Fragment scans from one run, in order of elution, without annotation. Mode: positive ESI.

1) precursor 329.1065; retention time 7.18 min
1. (167.0707,1000)
2. (121.0646,936)
3. (149.0597,666)
4. (93.0692,487)
5. (85.0293,108)
6. (91.0536,100)
7. (168.0778,61)
8. (94.0714,60)
9. (139.0729,50)
10. (122.0681,46)
11. (69.0356,39)
12. (127.0403,35)
13. (150.0640,35)
14. (107.0511,32)
15. (95.0877,31)

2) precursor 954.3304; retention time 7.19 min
1. (329.1232,1000)
2. (167.0697,553)
3. (486.1960,257)
4. (330.1277,166)
5. (487.2018,66)
6. (168.0719,60)
7. (271.1047,41)

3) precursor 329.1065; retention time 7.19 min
1. (167.0700,1000)
2. (121.0648,841)
3. (149.0595,610)
4. (93.0696,407)
5. (85.0289,99)
6. (91.0535,93)
7. (168.0728,92)
8. (95.0855,64)
9. (77.0369,59)
10. (122.0667,58)
11. (69.0330,47)
12. (150.0654,44)
13. (81.0352,43)
14. (97.0629,37)
15. (127.0396,36)
16. (94.0733,33)

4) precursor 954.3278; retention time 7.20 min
1. (329.1235,1000)
2. (167.0704,629)
3. (486.1943,315)
4. (330.1281,173)
5. (271.0964,75)
6. (487.2035,73)
7. (168.0734,54)

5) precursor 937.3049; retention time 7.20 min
1. (167.0699,1000)
2. (329.1216,709)
3. (149.0584,190)
4. (271.0956,93)
5. (330.1257,91)
6. (168.0737,82)
7. (491.1753,48)
8. (617.2208,35)

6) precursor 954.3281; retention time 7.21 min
1. (329.1231,1000)
2. (167.0704,577)
3. (486.1968,302)
4. (330.1271,163)
5. (487.1977,74)
6. (271.0937,72)
7. (168.0763,50)
8. (149.0591,39)

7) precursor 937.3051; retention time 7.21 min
1. (167.0707,1000)
2. (329.1227,664)
3. (149.0594,206)
4. (168.0728,92)
5. (271.0963,82)
6. (330.1272,80)
7. (491.1711,59)
8. (311.1112,54)

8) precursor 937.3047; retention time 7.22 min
1. (167.0699,1000)
2. (329.1237,730)
3. (149.0597,189)
4. (330.1259,136)
5. (271.0960,110)
6. (168.0758,107)
7. (491.1807,43)

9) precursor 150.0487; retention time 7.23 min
1. (77.0383,1000)
2. (91.0549,589)
3. (93.0698,206)
4. (131.0499,166)
5. (121.0652,128)
6. (81.0327,119)
7. (95.0476,117)
8. (105.0436,109)
9. (134.0354,104)
10. (103.0546,97)
11. (79.0539,93)
12. (78.0441,89)
13. (65.0403,80)
14. (92.0570,80)

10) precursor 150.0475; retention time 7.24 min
1. (77.0381,1000)
2. (91.0541,921)
3. (93.0694,228)
4. (121.0646,208)
5. (131.0496,202)
6. (134.0349,154)
7. (78.0463,134)
8. (81.0324,115)
9. (105.0448,108)
10. (103.0544,105)
11. (65.0371,99)
12. (95.0478,95)
13. (92.0600,88)
14. (79.0537,70)
15. (132.0529,42)
16. (135.0427,41)
17. (94.0731,35)
18. (95.0156,32)

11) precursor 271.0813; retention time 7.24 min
1. (105.0336,1000)
2. (121.0645,316)
3. (149.0595,271)
4. (77.0386,116)
5. (93.0691,108)
6. (106.0365,94)
7. (122.0666,56)
8. (150.0620,43)

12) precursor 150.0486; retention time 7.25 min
1. (77.0384,1000)
2. (91.0542,587)
3. (121.0651,172)
4. (131.0506,163)
5. (93.0693,138)
6. (81.0321,127)
7. (103.0538,123)
8. (134.0361,116)
9. (78.0435,109)
10. (95.0486,93)
11. (65.0379,84)
12. (79.0521,81)
13. (105.0443,63)
14. (92.0612,60)
15. (107.0503,45)
16. (132.0538,33)
17. (119.0524,33)

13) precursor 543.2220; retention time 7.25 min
1. (217.1577,1000)
2. (277.1818,479)
3. (161.0970,316)
4. (218.1619,211)
5. (135.0812,201)
6. (235.1692,146)
7. (119.0854,123)
8. (177.1252,121)
9. (278.1883,118)
10. (177.0542,109)
11. (85.0267,99)
12. (169.1200,97)
13. (199.1518,95)
14. (133.1031,93)
15. (189.1625,85)
16. (295.1871,76)
17. (175.1489,74)
18. (149.0957,70)
19. (121.1047,62)
20. (195.0620,60)
21. (107.0877,59)
22. (127.0382,59)

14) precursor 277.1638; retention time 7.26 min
1. (133.1002,1000)
2. (189.1626,687)
3. (105.0694,483)
4. (147.1155,385)
5. (119.0859,366)
6. (175.1457,357)
7. (217.1604,356)
8. (95.0859,349)
9. (161.0964,318)
10. (131.0856,239)
11. (143.0859,237)
12. (121.1014,229)
13. (157.1000,218)
14. (107.0872,198)
15. (93.0703,193)
16. (199.1519,188)
17. (145.1015,186)
18. (81.0695,172)
19. (175.1133,167)
20. (91.0530,147)
21. (147.0806,126)
22. (149.0921,115)

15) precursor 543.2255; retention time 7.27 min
1. (217.1588,1000)
2. (277.1804,561)
3. (161.0961,229)
4. (218.1618,153)
5. (278.1851,143)
6. (133.1019,140)
7. (169.1201,140)
8. (295.1925,103)
9. (121.0625,97)
10. (135.0831,94)
11. (95.0854,78)
12. (119.0839,77)
13. (162.0970,67)
14. (177.0535,67)
15. (177.1313,61)
16. (149.0892,61)
17. (157.0937,58)
18. (235.1754,56)
19. (175.1420,54)
20. (167.0694,47)
21. (109.1015,44)
22. (331.1715,44)

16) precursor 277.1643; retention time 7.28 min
1. (133.1005,1000)
2. (119.0852,673)
3. (189.1650,573)
4. (199.1482,467)
5. (95.0854,429)
6. (105.0696,388)
7. (175.1455,355)
8. (161.0968,340)
9. (147.1169,336)
10. (157.1003,320)
11. (217.1587,305)
12. (107.0849,280)
13. (121.1015,206)
14. (81.0692,200)
15. (93.0691,199)
16. (143.0868,190)
17. (131.0844,158)
18. (145.1019,148)
19. (91.0535,130)
20. (79.0515,127)
21. (161.1341,125)
22. (159.1155,113)

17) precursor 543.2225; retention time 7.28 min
1. (217.1596,1000)
2. (277.1783,662)
3. (161.0963,271)
4. (218.1612,222)
5. (133.1026,178)
6. (135.0826,171)
7. (295.1851,147)
8. (127.0393,123)
9. (121.0627,123)
10. (278.1841,114)
11. (235.1712,112)
12. (119.0860,87)
13. (177.1271,86)
14. (169.1213,83)
15. (177.0519,68)
16. (199.1484,68)
17. (147.0790,68)
18. (109.1001,67)
19. (189.1649,64)
20. (121.1020,62)
21. (175.1488,58)
22. (149.0943,54)

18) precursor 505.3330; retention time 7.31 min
1. (235.1691,1000)
2. (217.1595,666)
3. (236.1712,194)
4. (253.1790,184)
5. (218.1612,153)
6. (135.0835,68)
7. (93.0685,52)
8. (199.1472,49)
9. (163.0383,46)
10. (135.1191,46)
11. (175.1479,45)
12. (133.1010,44)
13. (173.1310,39)
14. (189.1616,32)

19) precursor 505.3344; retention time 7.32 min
1. (235.1690,1000)
2. (217.1594,689)
3. (253.1793,176)
4. (236.1736,173)
5. (218.1618,134)
6. (135.0804,59)
7. (175.1469,36)
8. (254.1833,35)
9. (199.1476,34)
10. (189.1617,34)

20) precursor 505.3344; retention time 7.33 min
1. (235.1692,1000)
2. (217.1583,660)
3. (236.1725,184)
4. (253.1791,127)
5. (218.1620,121)
6. (254.1821,43)
7. (135.1151,42)
8. (135.0827,38)
9. (133.0990,33)

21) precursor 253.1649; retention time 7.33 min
1. (135.0800,1000)
2. (133.1021,530)
3. (123.0802,457)
4. (107.0858,374)
5. (119.0854,365)
6. (161.0962,343)
7. (105.0697,317)
8. (175.1474,306)
9. (93.0700,302)
10. (69.0699,241)
11. (147.1141,209)
12. (81.0688,191)
13. (159.1162,186)
14. (95.0848,181)
15. (121.0999,172)
16. (217.1603,160)
17. (109.0643,150)
18. (173.1333,137)
19. (157.1024,135)
20. (189.1652,129)
21. (109.1010,123)
22. (95.0473,114)

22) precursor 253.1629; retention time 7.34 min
1. (135.0814,1000)
2. (133.1011,624)
3. (119.0859,442)
4. (123.0794,404)
5. (107.0854,395)
6. (105.0698,322)
7. (175.1481,299)
8. (161.0959,296)
9. (69.0687,277)
10. (93.0697,265)
11. (95.0859,232)
12. (147.1151,197)
13. (136.0845,177)
14. (217.1583,171)
15. (121.0991,167)
16. (81.0681,160)
17. (189.1626,157)
18. (109.1009,146)
19. (159.1210,145)
20. (109.0643,130)
21. (173.1346,126)
22. (175.1108,115)

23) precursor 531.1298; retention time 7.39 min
1. (177.0519,1000)
2. (163.0432,256)
3. (167.1030,107)
4. (178.0594,100)
5. (149.0938,70)
6. (145.0266,65)
7. (117.0304,58)
8. (330.1630,45)
9. (127.0358,37)
10. (171.0986,36)
11. (311.1465,35)
12. (133.0996,33)
13. (141.0954,33)
14. (421.2626,33)
15. (465.2367,33)
16. (513.1457,32)
17. (233.1497,31)
18. (503.3076,31)

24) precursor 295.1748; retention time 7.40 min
1. (235.1692,1000)
2. (133.1011,876)
3. (119.0856,641)
4. (175.1462,562)
5. (189.1639,556)
6. (217.1584,510)
7. (107.0859,341)
8. (105.0700,321)
9. (131.0885,274)
10. (157.1025,260)
11. (93.0688,254)
12. (173.1330,234)
13. (147.1164,233)
14. (95.0872,214)
15. (135.0784,206)
16. (91.0539,198)
17. (161.0966,183)
18. (145.1002,181)
19. (121.1012,178)
20. (175.1134,176)
21. (205.1604,174)
22. (199.1470,155)

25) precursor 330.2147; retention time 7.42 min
1. (235.1701,1000)
2. (217.1599,247)
3. (189.1619,244)
4. (236.1719,215)
5. (175.1472,198)
6. (133.1035,131)
7. (95.0859,107)
8. (167.0707,79)
9. (149.0935,72)
10. (131.0830,70)
11. (93.0713,68)
12. (121.1030,63)
13. (121.0639,62)
14. (119.0855,61)
15. (147.1195,59)
16. (175.1056,57)
17. (205.1627,57)
18. (157.0987,55)
19. (161.1090,54)
20. (107.1015,52)
21. (105.0696,52)
22. (199.1504,46)

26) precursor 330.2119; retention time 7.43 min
1. (235.1699,1000)
2. (217.1572,253)
3. (189.1648,247)
4. (236.1705,186)
5. (175.1495,139)
6. (119.0874,118)
7. (133.1028,117)
8. (93.0698,113)
9. (173.1316,91)
10. (95.0867,84)
11. (157.0990,83)
12. (147.1183,80)
13. (175.1048,80)
14. (121.1015,74)
15. (191.1411,70)
16. (131.0839,67)
17. (121.0647,57)
18. (149.0983,55)
19. (107.0832,54)
20. (91.0545,53)
21. (81.0703,50)
22. (190.1703,48)

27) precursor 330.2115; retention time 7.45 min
1. (235.1699,1000)
2. (217.1578,270)
3. (189.1668,191)
4. (236.1713,188)
5. (133.1007,137)
6. (175.1492,125)
7. (167.0710,125)
8. (119.0839,123)
9. (107.0861,110)
10. (149.0985,110)
11. (161.1288,95)
12. (93.0706,90)
13. (161.0924,86)
14. (81.0688,82)
15. (147.1180,81)
16. (121.1030,78)
17. (105.0671,77)
18. (199.1482,75)
19. (205.1610,62)
20. (190.1654,61)
21. (157.0993,60)
22. (95.0882,51)

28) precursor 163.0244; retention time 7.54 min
1. (103.0546,1000)
2. (89.0378,319)
3. (131.0492,167)
4. (77.0381,166)
5. (135.0453,123)
6. (104.0571,92)
7. (79.0524,62)
8. (117.0346,52)
9. (105.0460,45)
10. (118.0414,40)
11. (132.0517,33)
12. (145.0241,31)

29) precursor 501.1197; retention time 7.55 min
1. (147.0442,1000)
2. (163.0395,599)
3. (148.0482,113)
4. (164.0451,59)
5. (119.0498,30)

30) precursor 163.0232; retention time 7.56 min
1. (103.0551,1000)
2. (89.0394,431)
3. (117.0320,203)
4. (77.0397,181)
5. (131.0465,161)
6. (104.0583,158)
7. (90.0404,111)
8. (135.0437,82)
9. (107.0508,79)
10. (63.0619,60)
11. (63.0288,55)
12. (105.0647,54)
13. (117.0728,53)
14. (78.0777,44)
15. (105.0429,40)

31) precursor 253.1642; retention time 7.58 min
1. (119.0861,1000)
2. (235.1692,866)
3. (133.1010,765)
4. (175.1485,684)
5. (91.0541,484)
6. (217.1564,464)
7. (105.0691,417)
8. (131.0868,372)
9. (147.1154,362)
10. (109.1002,311)
11. (135.1150,304)
12. (189.1644,286)
13. (95.0845,281)
14. (121.0992,276)
15. (107.0843,267)
16. (93.0687,245)
17. (161.0946,244)
18. (81.0696,226)
19. (145.1019,196)
20. (173.1291,176)
21. (159.1154,173)
22. (199.1493,168)

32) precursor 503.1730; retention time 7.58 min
1. (163.0388,1000)
2. (147.0441,631)
3. (164.0410,151)
4. (148.0467,130)
5. (149.0938,106)
6. (119.0481,49)
7. (253.1775,30)

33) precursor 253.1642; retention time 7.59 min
1. (119.0852,1000)
2. (235.1698,938)
3. (175.1483,839)
4. (133.1010,795)
5. (217.1593,536)
6. (105.0700,443)
7. (189.1640,374)
8. (131.0852,364)
9. (107.0862,345)
10. (91.0549,344)
11. (121.1011,319)
12. (135.1150,293)
13. (147.1180,286)
14. (93.0707,285)
15. (95.0853,274)
16. (173.1326,258)
17. (192.1139,252)
18. (157.1009,205)
19. (199.1466,191)
20. (81.0694,183)
21. (109.1010,176)
22. (175.1121,159)

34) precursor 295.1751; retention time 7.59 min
1. (235.1692,1000)
2. (175.1483,561)
3. (133.0996,473)
4. (217.1575,418)
5. (119.0854,378)
6. (189.1618,338)
7. (131.0838,312)
8. (147.1151,240)
9. (81.0691,208)
10. (91.0552,199)
11. (95.0856,188)
12. (107.0846,181)
13. (199.1479,176)
14. (93.0691,175)
15. (105.0699,171)
16. (121.1019,162)
17. (159.1149,149)
18. (175.1111,141)
19. (236.1761,131)
20. (173.1326,117)
21. (205.1619,106)
22. (129.0686,105)

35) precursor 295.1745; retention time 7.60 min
1. (235.1700,1000)
2. (175.1472,562)
3. (133.1004,474)
4. (217.1597,431)
5. (119.0852,360)
6. (189.1644,346)
7. (131.0855,290)
8. (147.1169,250)
9. (107.0846,244)
10. (157.1021,227)
11. (105.0691,196)
12. (117.0700,174)
13. (91.0548,170)
14. (175.1113,164)
15. (236.1810,163)
16. (95.0851,154)
17. (81.0676,151)
18. (173.1339,146)
19. (121.1008,146)
20. (199.1500,144)
21. (109.1011,122)
22. (176.1505,108)

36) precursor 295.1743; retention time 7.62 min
1. (235.1687,1000)
2. (175.1490,593)
3. (217.1600,466)
4. (133.1001,462)
5. (119.0864,452)
6. (131.0843,351)
7. (147.1168,262)
8. (91.0548,243)
9. (105.0690,220)
10. (236.1725,207)
11. (173.1319,185)
12. (189.1665,184)
13. (117.0712,177)
14. (95.0851,173)
15. (93.0703,155)
16. (199.1467,150)
17. (121.1001,144)
18. (107.0853,136)
19. (218.1647,109)
20. (157.1026,103)
21. (176.1517,101)
22. (143.0842,96)

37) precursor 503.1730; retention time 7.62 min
1. (163.0386,1000)
2. (147.0450,301)
3. (164.0396,127)
4. (149.0962,126)
5. (235.1709,105)
6. (305.1452,74)
7. (253.1792,67)
8. (148.0523,47)
9. (253.2282,44)
10. (485.2239,40)
11. (165.0426,37)
12. (236.1681,31)
13. (303.0919,30)

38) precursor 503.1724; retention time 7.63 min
1. (163.0395,1000)
2. (147.0438,337)
3. (149.0960,273)
4. (235.1683,216)
5. (164.0441,176)
6. (253.1782,87)
7. (148.0507,77)
8. (81.0723,49)
9. (319.0829,49)
10. (305.1471,48)
11. (486.1851,47)
12. (485.1962,46)
13. (293.1316,45)
14. (337.0882,40)
15. (91.0580,39)
16. (303.0832,39)
17. (251.1887,35)
18. (160.1345,35)
19. (123.1120,31)
20. (330.8782,31)
21. (177.0957,30)

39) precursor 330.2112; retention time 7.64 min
1. (253.1801,1000)
2. (235.1701,913)
3. (217.1589,247)
4. (254.1831,217)
5. (175.1468,216)
6. (189.1647,170)
7. (236.1736,153)
8. (119.0854,137)
9. (133.1014,114)
10. (121.0653,72)
11. (167.0692,57)
12. (147.1139,54)
13. (173.1311,52)
14. (199.1488,50)
15. (93.0686,50)
16. (176.1494,48)
17. (135.1183,48)
18. (255.1888,42)
19. (161.0972,41)
20. (105.0697,40)
21. (157.1005,39)
22. (218.1662,36)

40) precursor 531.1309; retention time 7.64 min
1. (177.0552,1000)
2. (163.0389,142)
3. (178.0592,119)
4. (145.0274,51)
5. (117.0328,31)

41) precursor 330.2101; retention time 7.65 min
1. (253.1784,1000)
2. (235.1695,898)
3. (217.1588,233)
4. (175.1471,166)
5. (254.1840,156)
6. (189.1637,152)
7. (133.0998,115)
8. (119.0851,109)
9. (236.1743,85)
10. (149.0949,68)
11. (199.1438,61)
12. (105.0676,56)
13. (167.0686,54)
14. (149.0570,45)
15. (147.1192,45)
16. (177.1275,44)
17. (121.1009,41)
18. (135.1129,40)
19. (218.1585,38)
20. (159.1167,38)
21. (93.0693,38)
22. (131.0869,38)

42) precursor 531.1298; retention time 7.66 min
1. (177.0550,1000)
2. (178.0594,125)
3. (163.0388,120)
4. (145.0299,58)

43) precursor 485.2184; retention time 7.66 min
1. (219.1759,1000)
2. (109.1009,139)
3. (177.1620,138)
4. (135.1177,132)
5. (220.1807,123)
6. (163.1073,107)
7. (107.0834,85)
8. (121.1017,76)
9. (149.0931,74)
10. (201.1669,74)
11. (85.0286,68)
12. (135.0811,61)
13. (145.0469,61)
14. (121.0610,58)
15. (177.0516,57)
16. (163.0390,53)
17. (219.2650,48)
18. (93.0676,48)
19. (127.0361,40)
20. (137.0914,38)
21. (237.1909,38)
22. (221.1704,37)

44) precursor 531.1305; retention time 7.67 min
1. (177.0546,1000)
2. (178.0584,121)
3. (163.0388,110)
4. (145.0287,67)

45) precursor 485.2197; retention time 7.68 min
1. (219.1753,1000)
2. (109.1021,156)
3. (135.1169,151)
4. (220.1782,121)
5. (163.1116,115)
6. (177.1652,111)
7. (121.0990,83)
8. (201.1587,78)
9. (127.0387,78)
10. (145.0496,74)
11. (135.0789,57)
12. (249.0570,53)
13. (177.0554,49)
14. (123.0801,48)
15. (191.1807,48)
16. (95.0867,42)
17. (163.0354,40)
18. (85.0648,39)
19. (137.0995,38)
20. (231.0509,38)
21. (123.1204,38)
22. (136.1151,37)

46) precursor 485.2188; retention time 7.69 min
1. (219.1737,1000)
2. (220.1785,232)
3. (109.1026,176)
4. (135.1169,157)
5. (177.1630,113)
6. (163.1125,112)
7. (135.0816,109)
8. (111.0809,101)
9. (201.1632,99)
10. (145.0476,88)
11. (93.0684,80)
12. (127.0356,79)
13. (85.0303,74)
14. (137.0952,64)
15. (121.1011,59)
16. (123.1148,53)
17. (85.0609,50)
18. (231.0535,45)
19. (109.0648,43)
20. (95.0841,40)
21. (177.0490,40)
22. (191.1762,38)

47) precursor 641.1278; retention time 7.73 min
1. (177.0536,1000)
2. (178.0544,129)
3. (303.0488,113)
4. (339.1128,94)
5. (321.0951,88)
6. (195.0720,46)
7. (145.0212,38)
8. (527.6827,35)
9. (237.1397,33)
10. (283.1673,33)
11. (233.1499,31)
12. (340.1017,31)

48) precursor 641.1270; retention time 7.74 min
1. (177.0550,1000)
2. (303.0453,167)
3. (339.1078,141)
4. (178.0585,107)
5. (321.0986,59)
6. (145.0267,48)
7. (304.0490,31)

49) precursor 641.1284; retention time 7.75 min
1. (177.0548,1000)
2. (339.1072,141)
3. (303.0486,130)
4. (178.0562,102)
5. (321.1010,55)
6. (145.0300,37)

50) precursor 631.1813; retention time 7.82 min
1. (149.0959,1000)
2. (303.0508,970)
3. (167.1063,784)
4. (81.0684,466)
5. (329.1624,394)
6. (293.1435,250)
7. (311.1474,233)
8. (304.0548,168)
9. (150.0994,148)
10. (312.1474,124)
11. (121.1025,110)
12. (219.1546,68)
13. (139.1079,64)
14. (91.0537,62)
15. (168.1125,58)
16. (237.0777,58)
17. (330.1580,54)
18. (303.2101,47)
19. (127.0425,43)
20. (311.2337,42)
21. (289.0836,41)
22. (145.0477,40)

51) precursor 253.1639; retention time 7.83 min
1. (133.1000,1000)
2. (235.1706,769)
3. (119.0866,728)
4. (105.0700,597)
5. (175.1476,588)
6. (95.0868,581)
7. (131.0862,514)
8. (107.0851,451)
9. (93.0692,388)
10. (147.1145,387)
11. (91.0544,385)
12. (189.1613,357)
13. (217.1566,321)
14. (173.1329,301)
15. (95.0478,273)
16. (161.0945,268)
17. (157.1011,237)
18. (67.0551,212)
19. (191.1434,210)
20. (117.0694,198)
21. (161.1269,190)
22. (145.1001,188)

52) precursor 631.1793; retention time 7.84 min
1. (303.0497,1000)
2. (149.0969,984)
3. (167.1063,731)
4. (81.0703,306)
5. (311.1517,305)
6. (329.1576,297)
7. (293.1375,160)
8. (304.0548,155)
9. (121.1012,138)
10. (150.0998,81)
11. (312.1689,65)
12. (139.1116,54)
13. (168.1074,47)
14. (294.1463,41)
15. (79.0509,37)
16. (93.0700,37)
17. (330.1681,35)
18. (127.0385,34)
19. (82.0766,32)
20. (151.0941,30)

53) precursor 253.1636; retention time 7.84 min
1. (119.0856,1000)
2. (235.1688,868)
3. (133.1008,797)
4. (105.0690,610)
5. (217.1582,548)
6. (189.1630,543)
7. (95.0850,469)
8. (107.0850,458)
9. (173.1305,450)
10. (131.0860,446)
11. (175.1494,434)
12. (97.0635,431)
13. (91.0536,427)
14. (145.1021,403)
15. (81.0688,402)
16. (121.0997,392)
17. (93.0685,369)
18. (147.1189,312)
19. (109.0638,289)
20. (95.0481,280)
21. (117.0718,270)
22. (161.0959,267)

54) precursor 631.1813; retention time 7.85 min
1. (303.0488,1000)
2. (149.0963,972)
3. (167.1071,690)
4. (81.0693,331)
5. (329.1591,303)
6. (311.1477,299)
7. (293.1399,197)
8. (304.0521,175)
9. (150.0982,133)
10. (121.1015,131)
11. (312.1547,77)
12. (168.1087,64)
13. (330.1595,57)
14. (139.1098,55)
15. (93.0687,41)
16. (127.0384,37)
17. (294.1423,34)
18. (237.0739,31)

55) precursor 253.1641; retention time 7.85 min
1. (119.0862,1000)
2. (133.1009,844)
3. (235.1681,765)
4. (217.1583,670)
5. (175.1463,604)
6. (107.0845,542)
7. (189.1626,488)
8. (93.0696,444)
9. (147.1180,436)
10. (117.0690,398)
11. (91.0526,370)
12. (173.1319,350)
13. (105.0697,347)
14. (131.0861,324)
15. (97.0645,308)
16. (95.0497,299)
17. (145.1032,254)
18. (95.0866,246)
19. (157.1004,241)
20. (159.1175,237)
21. (109.1000,236)
22. (121.1023,221)

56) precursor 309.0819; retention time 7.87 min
1. (163.0389,1000)
2. (171.1117,132)
3. (93.0693,116)
4. (233.1609,115)
5. (135.0401,81)
6. (149.0942,76)
7. (215.1371,75)
8. (83.0470,74)
9. (133.0979,73)
10. (145.1022,71)
11. (147.0994,63)
12. (117.0738,60)
13. (145.0272,58)
14. (173.1302,57)
15. (149.0573,55)
16. (189.1294,53)
17. (151.0783,52)
18. (119.0865,52)
19. (105.0730,49)
20. (107.0845,49)
21. (121.1017,49)
22. (161.0960,46)

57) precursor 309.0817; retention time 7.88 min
1. (163.0398,1000)
2. (164.0390,135)
3. (145.0293,108)
4. (149.0948,89)
5. (83.0498,85)
6. (93.0702,73)
7. (135.0433,66)
8. (123.1186,64)
9. (215.1445,61)
10. (129.0664,54)
11. (233.1517,52)
12. (149.0653,49)
13. (117.0349,46)
14. (173.1459,46)
15. (85.0254,45)
16. (121.0975,42)
17. (105.0751,39)
18. (145.1014,39)
19. (205.1538,39)
20. (165.0884,34)
21. (189.1636,33)
22. (180.0914,31)

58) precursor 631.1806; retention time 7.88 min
1. (149.0959,1000)
2. (303.0502,976)
3. (167.1067,752)
4. (81.0697,310)
5. (329.1595,290)
6. (311.1465,256)
7. (293.1374,178)
8. (304.0554,150)
9. (150.0987,108)
10. (121.1017,102)
11. (168.1099,70)
12. (139.1134,66)
13. (330.1628,58)
14. (312.1529,54)
15. (127.0373,31)
16. (145.0508,31)

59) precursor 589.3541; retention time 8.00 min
1. (277.1792,1000)
2. (217.1571,219)
3. (295.1895,188)
4. (278.1800,182)
5. (235.1731,95)
6. (189.1588,46)
7. (177.0562,43)
8. (295.2470,36)
9. (149.0966,33)
10. (175.1562,33)

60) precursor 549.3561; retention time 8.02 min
1. (277.1802,1000)
2. (278.1822,212)
3. (201.1628,194)
4. (295.1911,164)
5. (217.1590,155)
6. (237.1867,120)
7. (235.1703,59)
8. (219.1404,52)
9. (238.1809,50)
10. (233.1496,46)
11. (279.1846,44)
12. (175.1118,39)
13. (218.1744,38)
14. (219.1814,36)
15. (159.0758,33)
16. (293.1546,32)

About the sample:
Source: Eremophila scoparia
Instrument: micrOTOF-Q II
Material: leaf extract
Phylogenetic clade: h3
Setting: eremean
Data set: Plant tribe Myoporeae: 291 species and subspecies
